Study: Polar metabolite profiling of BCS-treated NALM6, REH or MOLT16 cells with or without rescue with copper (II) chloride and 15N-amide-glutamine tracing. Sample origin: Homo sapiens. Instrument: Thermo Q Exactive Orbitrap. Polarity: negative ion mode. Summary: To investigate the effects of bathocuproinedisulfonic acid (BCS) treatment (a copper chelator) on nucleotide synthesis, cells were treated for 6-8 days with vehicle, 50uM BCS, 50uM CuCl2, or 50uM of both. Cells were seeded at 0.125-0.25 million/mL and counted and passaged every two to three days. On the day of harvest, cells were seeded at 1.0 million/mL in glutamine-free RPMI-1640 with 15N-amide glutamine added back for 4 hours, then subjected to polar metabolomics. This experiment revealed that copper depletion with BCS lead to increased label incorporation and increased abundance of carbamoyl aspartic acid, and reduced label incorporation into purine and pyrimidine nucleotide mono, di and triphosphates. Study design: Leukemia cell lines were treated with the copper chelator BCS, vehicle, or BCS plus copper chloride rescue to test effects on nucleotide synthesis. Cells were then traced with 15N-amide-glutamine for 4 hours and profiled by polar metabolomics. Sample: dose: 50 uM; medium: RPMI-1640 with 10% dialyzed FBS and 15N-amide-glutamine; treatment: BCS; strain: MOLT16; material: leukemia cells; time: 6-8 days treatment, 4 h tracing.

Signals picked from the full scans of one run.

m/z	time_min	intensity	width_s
458.904	12.81	2.4e5	30
201.983	12.81	2.3e5	180
287.042	12.81	1.5e5	15
236.998	12.83	2.3e5	24
462.062	12.83	2.1e5	12
378.049	12.83	1.8e5	24
167.990	12.83	1.7e5	21
193.009	12.83	1.4e5	5
233.031	12.83	1.3e5	11
349.042	12.86	2.6e5	14
131.000	12.86	2.3e5	15
116.001	12.86	1.9e5	50
259.047	12.86	1.7e5	38
339.058	12.86	1.7e5	18
331.032	12.86	1.5e5	10
226.019	12.88	1.6e5	23
197.979	12.91	7.8e5	9
117.021	12.91	5.6e5	17
337.960	12.91	2.7e5	15
172.027	12.93	3.5e5	44
134.995	12.96	2.7e5	20
509.080	12.96	1.3e5	25
87.009	13.01	6.1e5	23
427.055	13.01	4.6e5	24
178.959	13.01	2.5e5	26
278.938	13.04	1.7e5	19
238.968	13.04	1.7e5	24
118.989	13.06	2.7e5	24
256.956	13.09	1.5e6	21
337.042	13.09	7.2e5	17
138.967	13.09	6.5e5	26
116.988	13.16	1.4e5	24
521.985	13.19	1.3e6	18
543.954	13.19	1.0e6	20
271.474	13.19	4.4e5	17
116.981	13.19	1.3e5	12
579.029	13.21	2.1e5	14
141.021	13.26	4.7e5	20
117.021	13.26	4.7e5	9
219.016	13.29	5.7e5	17
345.058	13.31	2.9e5	14
289.021	13.34	1.6e5	18
112.990	13.34	1.3e5	15
349.042	13.39	4.7e5	18
424.055	13.39	1.8e5	33
518.092	13.39	1.6e5	16
135.032	13.42	1.0e6	156
231.016	13.42	2.1e5	13
159.031	13.42	2.1e5	14
245.031	13.47	2.5e5	13
348.030	13.51	4.7e5	17
143.000	13.54	1.6e5	60
337.042	13.60	4.8e5	18
313.005	13.60	3.2e5	52
229.960	13.60	3.0e5	21
259.010	13.60	2.1e5	15
126.021	13.60	1.7e5	95
187.967	13.60	1.4e5	15
215.998	13.67	1.4e5	18
396.971	13.70	1.7e5	12
292.979	13.75	1.7e5	14
319.032	13.87	3.6e5	18
345.059	13.88	2.1e5	14
373.042	13.93	1.8e5	15
435.079	13.95	1.6e5	46
320.063	13.95	7.0e5	12
302.053	13.95	3.3e5	13
342.045	13.95	1.8e5	13
217.036	14.00	1.4e5	23
145.100	14.06	2.1e5	23
153.114	14.08	2.2e5	23
308.027	14.13	1.4e5	14
112.990	14.16	1.4e5	21
347.027	14.46	8.9e5	17
380.048	14.51	1.6e5	69
128.001	14.51	4.6e5	43
156.079	14.59	1.8e5	23
369.199	14.63	4.6e5	17
131.084	14.64	1.7e6	23
195.088	14.64	9.1e5	27
235.080	14.64	4.0e5	24
301.051	14.64	1.9e5	29
379.207	14.64	1.9e5	18
183.114	14.66	1.5e6	24
178.061	14.66	4.9e5	26
128.001	14.66	4.8e5	11
138.095	14.66	3.2e5	23
205.096	14.66	2.0e5	27
116.930	14.79	4.3e5	38
194.907	14.84	4.0e5	49
254.983	14.94	2.8e5	14
170.011	14.99	1.8e5	132
214.001	15.04	4.9e5	114
141.021	15.43	1.3e5	23
384.004	15.45	1.4e5	14
258.922	15.48	3.2e5	304
198.956	15.48	1.9e5	326
320.896	15.48	1.9e5	236
298.914	15.58	2.0e5	224
172.959	15.61	1.5e6	288
